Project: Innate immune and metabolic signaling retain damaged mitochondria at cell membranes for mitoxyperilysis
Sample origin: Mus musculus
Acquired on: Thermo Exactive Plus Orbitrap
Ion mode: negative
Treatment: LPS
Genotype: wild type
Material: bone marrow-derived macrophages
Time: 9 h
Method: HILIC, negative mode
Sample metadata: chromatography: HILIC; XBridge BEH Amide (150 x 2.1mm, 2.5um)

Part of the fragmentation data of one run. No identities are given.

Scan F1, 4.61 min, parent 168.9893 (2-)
• [50.003]=35
• [62.955]=39
• [96.960]=99
• [97.066]=225
• [115.148]=44
• [117.742]=35
• [123.860]=42
• [134.866]=252
• [135.553]=39
• [166.997]=45
• [168.990]=999

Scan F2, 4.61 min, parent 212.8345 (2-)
• [61.933]=21
• [61.988]=42
• [64.177]=21
• [88.804]=23
• [96.960]=451
• [114.936]=999
• [117.845]=23
• [120.060]=20
• [120.923]=40
• [123.902]=270
• [125.345]=22
• [150.921]=681
• [168.828]=20
• [168.989]=29
• [200.117]=21
• [212.835]=196

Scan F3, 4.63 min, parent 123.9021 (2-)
• [123.902]=999

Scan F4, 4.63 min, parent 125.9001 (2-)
• [71.434]=7
• [125.900]=999

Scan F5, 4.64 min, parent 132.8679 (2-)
• [132.868]=999
• [132.930]=9
• [132.970]=108
• [133.002]=7

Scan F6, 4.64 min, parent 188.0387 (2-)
• [79.957]=143
• [80.050]=32
• [80.965]=75
• [106.981]=98
• [125.900]=23
• [188.039]=999

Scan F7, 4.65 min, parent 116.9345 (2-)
• [85.336]=6
• [99.926]=127
• [116.934]=999

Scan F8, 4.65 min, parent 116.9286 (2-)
• [99.926]=108
• [116.929]=999

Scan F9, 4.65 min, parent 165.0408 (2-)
• [74.990]=44
• [79.957]=177
• [80.965]=38
• [91.022]=25
• [92.027]=24
• [93.034]=21
• [94.981]=83
• [121.030]=22
• [136.017]=33
• [137.024]=70
• [149.010]=999
• [165.041]=391

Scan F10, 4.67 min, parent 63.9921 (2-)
• [63.962]=7
• [63.992]=999

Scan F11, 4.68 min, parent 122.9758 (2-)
• [59.013]=11
• [64.970]=29
• [79.957]=520
• [94.981]=482
• [122.976]=999

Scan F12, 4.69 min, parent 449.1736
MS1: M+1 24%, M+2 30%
• [52.956]=163
• [56.912]=187
• [99.048]=233
• [156.974]=215
• [219.825]=242
• [283.265]=999
• [286.043]=305
• [306.175]=231

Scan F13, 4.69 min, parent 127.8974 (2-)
• [52.591]=5
• [56.637]=5
• [58.157]=6
• [60.792]=6
• [72.236]=6
• [73.607]=6
• [77.093]=6
• [85.775]=6
• [90.490]=5
• [91.632]=9
• [91.635]=9
• [93.004]=6
• [100.908]=6
• [101.001]=6
• [104.070]=5
• [115.407]=9
• [125.322]=8
• [127.897]=999
• [131.325]=7
• [131.475]=8
• [140.219]=7

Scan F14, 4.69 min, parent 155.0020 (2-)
• [53.583]=6
• [54.576]=7
• [60.177]=6
• [83.050]=89
• [83.075]=7
• [88.886]=6
• [93.567]=7
• [95.050]=12
• [96.960]=228
• [97.318]=6
• [99.885]=6
• [102.117]=7
• [113.061]=16
• [125.136]=8
• [129.163]=8
• [137.061]=8
• [155.002]=999
• [157.180]=8

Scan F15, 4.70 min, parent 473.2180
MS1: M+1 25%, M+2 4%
• [59.013]=999

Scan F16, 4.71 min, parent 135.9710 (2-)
• [73.896]=6
• [80.965]=59
• [82.961]=29
• [91.632]=10
• [105.960]=25
• [107.323]=5
• [109.942]=43
• [135.971]=999

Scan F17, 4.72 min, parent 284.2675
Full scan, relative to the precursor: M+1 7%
• [284.268]=999

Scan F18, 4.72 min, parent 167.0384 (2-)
• [79.957]=149
• [80.965]=12
• [108.997]=77
• [151.007]=20
• [167.038]=999

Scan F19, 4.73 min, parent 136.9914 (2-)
• [59.013]=26
• [64.970]=63
• [73.029]=37
• [79.957]=366
• [91.634]=24
• [93.035]=9
• [97.580]=8
• [102.395]=7
• [136.992]=999

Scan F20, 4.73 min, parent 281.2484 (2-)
• [54.179]=5
• [68.827]=6
• [68.899]=6
• [69.229]=5
• [71.232]=5
• [73.369]=5
• [79.957]=12
• [81.335]=6
• [82.926]=6
• [86.653]=5
• [92.683]=5
• [96.960]=39
• [97.391]=5
• [97.793]=5
• [110.544]=6
• [120.788]=5
• [137.236]=6
• [169.163]=6
• [172.123]=6
• [192.232]=6
• [207.661]=6
• [241.989]=6
• [281.249]=999

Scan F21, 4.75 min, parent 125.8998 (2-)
• [71.434]=5
• [125.900]=999

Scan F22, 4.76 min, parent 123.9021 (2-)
• [79.957]=5
• [123.902]=999

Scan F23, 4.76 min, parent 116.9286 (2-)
• [73.029]=9
• [99.926]=123
• [116.929]=999

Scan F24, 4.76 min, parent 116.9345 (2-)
• [99.926]=140
• [116.934]=999

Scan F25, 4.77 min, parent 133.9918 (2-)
• [80.965]=999
• [133.992]=449

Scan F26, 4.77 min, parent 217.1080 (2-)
• [87.045]=95
• [116.934]=46
• [131.035]=999
• [137.025]=178
• [141.056]=73
• [159.067]=96
• [217.108]=522

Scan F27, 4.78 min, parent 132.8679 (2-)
• [68.995]=5
• [97.929]=5
• [102.870]=5
• [127.592]=5
• [132.868]=999
• [135.634]=5

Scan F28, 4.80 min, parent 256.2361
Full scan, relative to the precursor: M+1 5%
• [256.029]=10
• [256.236]=999

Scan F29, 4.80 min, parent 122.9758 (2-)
• [59.013]=14
• [64.970]=15
• [79.957]=528
• [94.981]=516
• [122.976]=999

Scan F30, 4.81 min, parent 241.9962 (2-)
• [79.957]=207
• [80.965]=39
• [140.004]=94
• [155.989]=64
• [185.015]=59
• [197.987]=144
• [203.965]=358
• [208.008]=150
• [218.976]=999
• [219.980]=59
• [237.022]=326
• [241.996]=151
• [252.021]=548
• [253.024]=55

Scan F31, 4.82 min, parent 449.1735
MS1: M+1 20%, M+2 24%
• [57.034]=999
• [72.929]=385
• [85.065]=397
• [89.063]=403
• [221.071]=530
• [232.800]=496
• [267.782]=535
• [283.263]=608
• [340.381]=662
• [420.116]=712

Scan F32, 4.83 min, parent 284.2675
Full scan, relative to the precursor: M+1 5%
• [284.268]=999

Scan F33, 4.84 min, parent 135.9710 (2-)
• [80.965]=58
• [82.961]=24
• [91.633]=20
• [105.961]=26
• [109.942]=39
• [135.971]=999

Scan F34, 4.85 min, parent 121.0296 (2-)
• [76.970]=54
• [93.035]=58
• [121.030]=999

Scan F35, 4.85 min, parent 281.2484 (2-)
• [79.957]=25
• [96.960]=27
• [112.852]=5
• [153.913]=5
• [176.901]=5
• [195.569]=6
• [222.720]=6
• [223.458]=5
• [241.082]=8
• [281.249]=999

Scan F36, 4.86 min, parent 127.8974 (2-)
• [54.854]=6
• [55.495]=5
• [55.637]=5
• [56.847]=5
• [63.154]=5
• [64.351]=6
• [67.231]=6
• [74.706]=6
• [78.191]=5
• [82.401]=5
• [84.105]=6
• [89.078]=6
• [91.633]=11
• [93.502]=7
• [97.222]=6
• [116.972]=7
• [118.956]=6
• [127.897]=999
• [145.192]=6

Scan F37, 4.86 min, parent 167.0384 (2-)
• [51.954]=7
• [56.028]=7
• [69.102]=8
• [71.005]=9
• [75.720]=8
• [79.957]=111
• [82.860]=8
• [85.980]=7
• [90.261]=8
• [96.960]=11
• [101.483]=9
• [108.997]=74
• [110.534]=9
• [111.441]=8
• [112.630]=10
• [115.965]=11
• [121.196]=8
• [132.868]=143
• [136.992]=9
• [149.459]=10
• [151.007]=38
• [156.996]=9
• [157.929]=10
• [167.038]=999
• [177.242]=9
• [182.916]=10

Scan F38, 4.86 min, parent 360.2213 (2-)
• [79.957]=25
• [80.965]=10
• [106.981]=18
• [124.007]=14
• [360.222]=999

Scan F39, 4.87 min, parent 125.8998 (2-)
• [71.433]=7
• [125.900]=999

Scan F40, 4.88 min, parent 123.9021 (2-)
• [123.902]=999
• [123.979]=6

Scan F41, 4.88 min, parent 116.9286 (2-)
• [73.029]=9
• [99.926]=101
• [116.929]=999

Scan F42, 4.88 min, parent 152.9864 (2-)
• [76.970]=140
• [79.957]=330
• [120.960]=999
• [152.986]=831

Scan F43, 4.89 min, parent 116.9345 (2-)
• [73.029]=9
• [99.926]=171
• [116.934]=999

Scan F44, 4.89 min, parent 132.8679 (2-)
• [64.174]=5
• [68.995]=11
• [74.277]=5
• [96.901]=5
• [125.972]=5
• [132.868]=999

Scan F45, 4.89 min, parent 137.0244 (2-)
• [79.957]=109
• [93.035]=999
• [137.025]=780

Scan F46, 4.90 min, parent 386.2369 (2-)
• [50.235]=5
• [52.971]=5
• [55.215]=5
• [65.760]=7
• [72.436]=6
• [79.957]=17
• [80.965]=6
• [91.632]=10
• [93.758]=7
• [95.230]=6
• [101.474]=7
• [106.981]=17
• [137.805]=6
• [145.743]=6
• [148.307]=8
• [155.202]=6
• [165.615]=7
• [169.349]=6
• [242.487]=7
• [257.538]=7
• [278.474]=8
• [324.591]=8
• [381.572]=8
• [386.238]=999

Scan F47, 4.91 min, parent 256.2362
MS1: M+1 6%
• [256.236]=999

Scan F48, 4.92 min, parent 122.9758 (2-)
• [64.970]=20
• [79.957]=506
• [94.981]=480
• [122.976]=999

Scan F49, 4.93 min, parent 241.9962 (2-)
• [79.957]=227
• [80.965]=63
• [91.632]=22
• [140.004]=55
• [155.989]=28
• [185.015]=57
• [197.987]=158
• [203.965]=339
• [208.007]=131
• [218.976]=999
• [235.955]=24
• [236.014]=26
• [237.021]=306
• [241.997]=73
• [252.021]=483
• [253.025]=27

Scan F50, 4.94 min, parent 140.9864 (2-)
• [51.258]=8
• [56.800]=7
• [57.165]=8
• [58.763]=8
• [59.013]=24
• [59.120]=8
• [60.266]=7
• [61.938]=11
• [63.816]=9
• [70.464]=10
• [75.238]=8
• [77.796]=9
• [78.435]=8
• [85.893]=9
• [86.283]=9
• [91.634]=15
• [96.960]=242
• [97.848]=9
• [109.077]=10
• [110.135]=9
• [122.976]=59
• [140.986]=999
• [145.224]=10

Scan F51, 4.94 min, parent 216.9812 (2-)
• [79.957]=43
• [93.035]=146
• [96.960]=73
• [114.936]=21
• [116.935]=45
• [131.035]=249
• [137.025]=999
• [216.981]=86
